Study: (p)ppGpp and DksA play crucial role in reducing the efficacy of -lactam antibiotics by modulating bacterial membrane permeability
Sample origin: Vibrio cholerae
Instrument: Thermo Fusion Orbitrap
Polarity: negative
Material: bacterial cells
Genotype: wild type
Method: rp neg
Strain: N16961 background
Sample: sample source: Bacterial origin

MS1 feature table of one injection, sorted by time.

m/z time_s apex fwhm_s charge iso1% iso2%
136.863 224 1.8e4 147 - - -
199.805 224 1.4e4 39 - - -
90.996 224 1.1e4 12 - - -
199.887 224 8.6e3 101 - - -
443.831 224 6.0e3 140 - - -
173.118 224 3.3e3 21 - - -
171.006 224 2.8e3 34 - - -
259.130 226 2.0e4 7 - - -
127.040 226 2.0e4 9 - - -
281.026 226 1.2e4 7 - - -
85.029 226 4.0e3 127 - - -
163.839 226 3.8e3 46 - - -
195.855 226 3.7e3 18 - - -
169.087 226 2.9e3 9 - - -
143.865 228 7.4e3 71 - - -
525.630 228 7.0e3 19 - - -
334.880 228 2.6e3 11 - - -
215.129 228 2.1e3 7 - - -
183.027 230 2.1e4 9 - - -
130.051 230 1.1e4 466 - - -
200.018 230 1.0e4 7 - - -
401.016 230 6.0e3 41 - - -
263.856 230 5.4e3 113 - - -
238.937 230 2.7e3 14 - - -
151.040 230 2.4e3 14 - - -
192.929 231 2.8e4 14 - - -
207.919 231 2.6e4 131 - - -
144.066 231 1.6e4 71 - - -
178.087 231 6.1e3 23 - - -
283.913 231 4.8e3 120 - - -
215.054 233 1.6e4 5 - - -
689.088 233 1.0e4 18 - - -
238.109 233 6.4e3 37 - - -
551.083 233 3.3e3 12 - - -
155.071 235 3.7e3 18 - - -
111.009 235 3.5e3 41 - - -
433.872 235 3.4e3 23 - - -
283.082 237 1.4e4 7 - - -
90.993 237 1.3e4 23 - - -
325.862 237 1.3e4 278 - - -
593.156 237 1.1e4 7 - - -
171.030 237 1.1e4 11 - - -
535.618 237 4.8e3 23 - - -
376.067 238 2.4e4 7 - - -
146.961 238 1.3e4 134 - - -
114.990 238 6.6e3 90 - - -
252.997 238 3.8e3 14 - - -
127.015 240 1.9e4 448 - - -
156.030 240 2.6e3 9 - - -
438.584 242 2.0e4 21 2 34 -
153.900 242 8.5e3 127 - - -
507.876 242 3.9e3 37 - - -
332.146 244 1.7e4 5 - - -
603.662 244 9.0e3 16 - - -
500.096 244 6.0e3 11 - - -
148.061 244 5.8e3 120 - - -
307.896 244 4.7e3 242 - - -
297.901 244 3.6e3 42 - - -
141.019 244 3.6e3 23 - - -
182.900 244 3.6e3 12 - - -
197.890 246 2.2e4 299 - - -
146.923 246 1.9e4 145 - - -
225.038 246 8.9e3 9 - - -
91.235 246 7.1e3 39 - - -
403.879 246 4.7e3 16 - - -
238.937 246 4.0e3 42 - - -
357.873 246 3.4e3 88 - - -
524.849 246 3.1e3 14 - - -
662.217 247 1.2e4 12 - - -
327.859 247 6.1e3 83 - - -
114.019 247 5.5e3 131 - - -
401.852 247 4.6e3 48 - - -
258.819 247 4.3e3 18 - - -
368.890 247 4.1e3 23 - - -
155.035 247 4.0e3 32 - - -
330.899 247 3.3e3 42 - - -
199.098 247 2.8e3 21 - - -
91.014 249 2.1e4 58 - - -
275.906 249 1.4e4 124 - - -
233.947 249 4.2e3 62 - - -
370.887 249 4.1e3 50 - - -
240.911 249 3.4e3 14 - - -
146.932 249 3.3e3 32 - - -
158.046 249 3.3e3 18 - - -
256.921 249 2.8e3 14 - - -
204.957 249 2.7e3 19 - - -
236.927 251 1.0e4 42 - - -
147.012 251 8.9e3 9 - - -
520.911 251 4.5e3 14 - - -
127.002 251 4.1e3 48 - - -
257.919 251 4.0e3 67 - - -
460.856 251 3.7e3 19 - - -
547.856 251 3.1e3 14 - - -
324.908 251 3.0e3 9 - - -
192.929 253 2.8e4 27 - - -
83.050 253 1.2e4 7 - - -
325.906 253 3.7e3 21 - - -
186.934 253 3.6e3 19 - - -
304.909 253 3.6e3 35 - - -
185.045 254 2.9e4 7 - - -
484.049 254 2.1e4 11 - - -
560.145 254 1.4e4 9 - - -
136.863 254 1.1e4 12 - - -
530.866 254 4.6e3 27 - - -
222.950 254 3.4e3 25 - - -
216.937 254 3.4e3 16 - - -
442.894 254 3.2e3 19 - - -
230.530 256 1.6e4 9 - - -
188.933 256 1.3e4 430 - - -
244.083 256 1.3e4 5 - - -
589.158 256 1.2e4 14 - - -
91.235 256 6.0e3 41 - - -
296.948 256 4.0e3 27 - - -
286.039 258 1.1e4 7 - - -
174.828 258 3.4e3 58 - - -
190.858 258 2.8e3 21 - - -
192.933 258 2.4e3 21 - - -
90.993 260 2.1e4 32 - - -
633.111 260 1.7e4 7 2 103 -
607.643 260 1.6e4 7 - - -
628.637 260 1.3e4 7 - - -
618.148 260 1.1e4 9 - - -
190.018 260 1.1e4 73 - - -
621.122 260 5.8e3 11 - - -
216.880 260 3.9e3 25 - - -
192.959 260 3.7e3 44 - - -
346.056 260 3.3e3 18 - - -
123.020 260 3.2e3 19 - - -
126.881 261 9.9e3 390 - - -
442.053 261 9.1e3 39 - - -
159.879 261 8.7e3 173 - - -
179.981 261 6.0e3 58 - - -
584.676 261 5.5e3 19 - - -
138.907 261 4.7e3 163 - - -
195.855 261 4.5e3 44 - - -
191.014 261 4.4e3 69 - - -
615.140 261 3.8e3 9 - - -
169.834 261 3.8e3 11 - - -
286.908 261 3.6e3 48 - - -
419.015 263 1.3e4 9 - - -
160.844 263 7.9e3 110 - - -
671.149 263 5.8e3 9 - - -
244.986 263 4.6e3 85 - - -
208.937 263 4.2e3 25 - - -
135.050 263 3.6e3 21 - - -
95.025 263 3.0e3 23 - - -
173.045 265 6.2e3 18 - - -
285.001 265 4.1e3 30 - - -
131.944 265 3.7e3 25 - - -
159.986 265 2.9e3 16 - - -
213.125 267 3.8e3 11 - - -
346.162 269 2.7e4 9 - - -
446.072 269 1.4e4 9 - - -
584.174 269 1.1e4 32 - - -
610.630 269 5.7e3 30 - - -
204.957 269 3.8e3 25 - - -
146.983 269 3.4e3 12 - - -
155.035 269 2.8e3 14 - - -
146.987 269 2.6e3 11 - - -
173.549 270 4.8e3 25 - - -
141.019 270 4.7e3 28 - - -
133.014 270 4.0e3 62 - - -
102.933 270 3.8e3 42 - - -
189.871 270 3.2e3 16 - - -
114.990 272 6.4e3 12 - - -
392.868 272 4.3e3 189 - - -
169.087 272 3.7e3 12 - - -
174.865 272 2.5e3 9 - - -
192.929 274 2.3e4 128 - - -
186.934 274 4.4e3 12 - - -
148.939 274 4.2e3 34 - - -
403.879 274 4.1e3 12 - - -
286.177 274 4.0e3 9 - - -
302.991 274 3.8e3 18 - - -
91.014 276 1.8e4 11 - - -
134.988 276 5.3e3 158 - - -
409.006 276 5.2e3 37 - - -
179.035 276 4.3e3 88 - - -
379.931 276 3.8e3 41 - - -
311.944 276 3.7e3 41 - - -
200.998 276 3.1e3 18 - - -
459.884 276 2.9e3 14 - - -
139.015 276 2.9e3 46 - - -
382.551 277 1.1e4 27 - - -
122.894 277 5.2e3 76 - - -
452.850 277 4.0e3 21 - - -
225.927 277 3.4e3 16 - - -
147.970 277 3.3e3 35 - - -
164.035 277 3.2e3 23 - - -
182.900 277 3.1e3 18 - - -
112.999 279 1.7e4 168 - - -
191.932 279 7.4e3 184 - - -
196.944 279 6.1e3 120 - - -
208.936 279 5.2e3 19 - - -
244.130 279 4.4e3 14 - - -
537.901 279 3.9e3 35 - - -
126.020 279 3.9e3 51 - - -
387.115 279 3.9e3 39 - - -
531.884 279 3.7e3 25 - - -
163.839 279 3.4e3 14 - - -
172.868 281 1.6e4 397 - - -
136.863 281 1.3e4 28 - - -
524.170 281 9.7e3 9 2 45 -
367.907 281 5.1e3 35 - - -
201.113 281 3.1e3 27 - - -
159.982 281 2.9e3 37 - - -
602.672 283 1.1e4 9 - - -
123.009 283 8.3e3 213 - - -
342.948 283 4.4e3 65 - - -
88.988 283 3.8e3 21 - - -
182.955 283 3.6e3 32 - - -
259.023 283 3.4e3 25 - - -
250.884 283 3.3e3 14 - - -
267.010 283 3.0e3 16 - - -
129.056 284 2.5e4 73 - - -
228.960 284 2.1e4 269 - - -
124.040 284 4.6e3 110 - - -
76.012 284 3.6e3 57 - - -
199.098 284 3.0e3 12 - - -
442.894 286 4.9e3 27 - - -
592.836 286 4.8e3 7 - - -
436.877 286 4.3e3 21 - - -
547.857 286 3.7e3 9 - - -
139.004 286 3.2e3 11 - - -
111.009 286 2.9e3 34 - - -
181.976 286 2.6e3 14 - - -
90.994 288 1.9e4 28 - - -
91.014 288 1.9e4 21 - - -
258.146 288 1.7e4 7 - - -
443.866 288 9.7e3 237 - - -
324.943 288 6.3e3 23 - - -
123.020 288 2.8e3 25 - - -
561.540 290 7.8e3 19 2 38 -
99.045 290 6.8e3 99 - - -
588.690 290 6.3e3 18 - - -
246.965 290 4.9e3 104 - - -
147.939 290 4.1e3 27 - - -
403.879 290 4.0e3 64 - - -
71.014 290 2.8e3 16 - - -
402.995 290 2.5e3 16 - - -
259.130 292 2.8e4 9 - - -
170.871 292 2.4e4 431 - - -
472.103 292 8.5e3 7 - - -
308.916 292 4.4e3 42 - - -
511.853 292 4.1e3 55 - - -
617.226 292 3.9e3 179 - - -
242.976 292 3.6e3 18 - - -
130.957 292 2.4e3 19 - - -
254.990 292 2.3e3 12 - - -
191.929 293 6.3e3 260 - - -
118.992 293 5.4e3 64 - - -
208.936 293 5.0e3 19 - - -
240.911 293 4.2e3 41 - - -
356.831 293 3.0e3 11 - - -
136.863 295 1.3e4 16 - - -
90.995 295 1.3e4 69 - - -
535.085 295 1.2e4 21 2 58 -
174.829 295 5.0e3 14 - - -
112.004 295 3.1e3 21 - - -
343.003 297 2.4e4 7 - - -
197.808 297 2.0e4 9 - - -
191.855 297 1.9e4 166 - - -
315.834 297 1.7e4 42 - - -
163.038 297 1.6e4 7 - - -
195.811 297 1.6e4 7 - - -
495.102 297 1.6e4 5 - - -
141.868 297 1.2e4 39 - - -
185.866 297 1.1e4 119 - - -
199.805 297 1.1e4 11 - - -
317.831 297 9.2e3 85 - - -
158.847 297 8.8e3 69 - - -
195.855 297 6.2e3 7 - - -
197.852 297 5.8e3 37 - - -
172.832 297 5.3e3 98 - - -
166.833 297 5.0e3 129 - - -
258.819 297 3.8e3 11 - - -
253.827 297 2.6e3 11 - - -
170.833 299 2.2e4 71 - - -
653.212 299 4.5e3 9 - - -
91.055 299 2.6e3 11 - - -
148.919 300 1.1e4 32 - - -
143.035 300 8.5e3 407 - - -
187.061 300 6.1e3 23 - - -
255.051 300 5.1e3 14 - - -
222.950 300 3.4e3 27 - - -
127.002 300 3.2e3 41 - - -
164.035 300 3.2e3 16 - - -
262.912 300 3.2e3 18 - - -
200.998 300 3.1e3 11 - - -
168.949 302 5.4e3 135 - - -
324.908 302 5.1e3 37 - - -
330.167 302 4.4e3 11 - - -
507.876 302 4.3e3 62 - - -
460.856 302 3.9e3 41 - - -
146.046 302 3.3e3 12 - - -
386.860 302 3.1e3 21 - - -
112.999 304 1.6e4 12 - - -
171.103 304 5.7e3 197 - - -
418.916 304 4.4e3 39 - - -
365.849 304 3.8e3 44 - - -
215.129 304 3.3e3 21 - - -
438.874 304 3.2e3 19 - - -
91.014 306 1.9e4 11 - - -
454.032 306 9.2e3 7 - - -
155.071 306 5.0e3 59 - - -
173.118 306 4.7e3 66 - - -
584.174 306 3.2e3 18 - - -
259.023 306 3.0e3 16 - - -
304.909 306 2.9e3 11 - - -
204.993 306 2.5e3 9 - - -
460.070 307 3.2e4 7 - - -
409.073 307 2.6e4 7 - - -
257.955 307 4.6e3 94 - - -
220.845 307 3.0e3 12 - - -
76.012 307 2.8e3 25 - - -
306.938 309 1.7e4 181 - - -
323.089 309 1.5e4 7 - - -
88.004 309 1.2e4 281 - - -
171.012 309 1.0e4 7 - - -
219.952 309 6.1e3 174 - - -
219.863 309 4.6e3 14 - - -
112.040 309 4.3e3 39 - - -
228.963 311 4.1e3 104 - - -
101.941 311 4.1e3 41 - - -
193.035 311 3.7e3 37 - - -
242.976 311 2.9e3 27 - - -
91.235 313 5.5e3 34 - - -
154.933 313 3.0e3 16 - - -
214.953 313 3.0e3 16 - - -
199.899 313 2.9e3 16 - - -
370.887 315 3.7e3 19 - - -
374.925 315 2.8e3 11 - - -
112.971 315 2.6e3 14 - - -
728.229 316 3.3e4 7 1 34 -
91.014 316 2.1e4 48 - - -
134.894 316 4.1e3 44 - - -
192.933 316 3.3e3 14 - - -
220.147 316 2.9e3 18 - - -
300.193 318 1.2e4 7 - - -
210.950 318 8.2e3 205 - - -
325.901 318 4.7e3 39 - - -
162.940 318 4.5e3 99 - - -
342.948 318 4.1e3 12 - - -
176.960 318 3.9e3 53 - - -
424.818 318 3.1e3 16 - - -
155.035 318 2.9e3 35 - - -
361.872 320 6.8e3 44 - - -
83.050 320 6.5e3 16 - - -
131.944 320 4.5e3 30 - - -
225.927 320 4.0e3 25 - - -
475.837 320 3.9e3 19 - - -
139.040 320 3.4e3 23 - - -
438.874 320 3.2e3 7 - - -
136.863 322 1.2e4 9 - - -
403.556 322 1.0e4 25 - - -
164.947 322 4.8e3 18 - - -
150.999 322 4.3e3 71 - - -
193.952 322 4.2e3 27 - - -
320.904 322 4.2e3 35 - - -
159.982 322 4.0e3 53 - - -
224.999 322 3.9e3 34 - - -
181.977 322 3.9e3 14 - - -
297.827 322 3.4e3 18 - - -
146.046 322 3.2e3 14 - - -
114.990 323 8.0e3 46 - - -
196.011 323 5.8e3 16 - - -
372.902 323 3.5e3 11 - - -
520.837 323 3.4e3 12 - - -
296.948 323 3.2e3 60 - - -
167.837 323 3.0e3 28 - - -
201.889 325 6.3e3 46 - - -
209.949 325 5.2e3 87 - - -
174.828 325 4.1e3 14 - - -
92.010 325 3.2e3 16 - - -
208.936 327 6.9e3 27 - - -
269.838 327 3.8e3 19 - - -
304.909 327 3.5e3 16 - - -
169.087 327 3.4e3 18 - - -
111.009 327 3.1e3 34 - - -
188.998 327 2.8e3 28 - - -
528.843 327 2.5e3 9 - - -
309.084 329 3.0e4 7 - - -
367.052 329 5.6e3 21 - - -
420.841 329 5.2e3 113 - - -
222.950 329 3.5e3 20 - - -
211.915 329 3.2e3 9 - - -
112.004 329 3.1e3 21 - - -
204.925 329 2.8e3 14 - - -
536.884 329 2.8e3 20 - - -
316.152 330 1.9e4 7 - - -
515.247 330 5.3e3 9 - - -
340.900 330 4.9e3 20 - - -
142.975 330 3.9e3 74 - - -
292.909 330 3.7e3 28 - - -
349.912 330 3.3e3 19 - - -
313.938 330 2.9e3 21 - - -
337.877 330 2.7e3 12 - - -
130.944 332 2.4e4 117 - - -
726.213 332 1.7e4 7 1 29 -
181.051 332 1.1e4 7 - - -
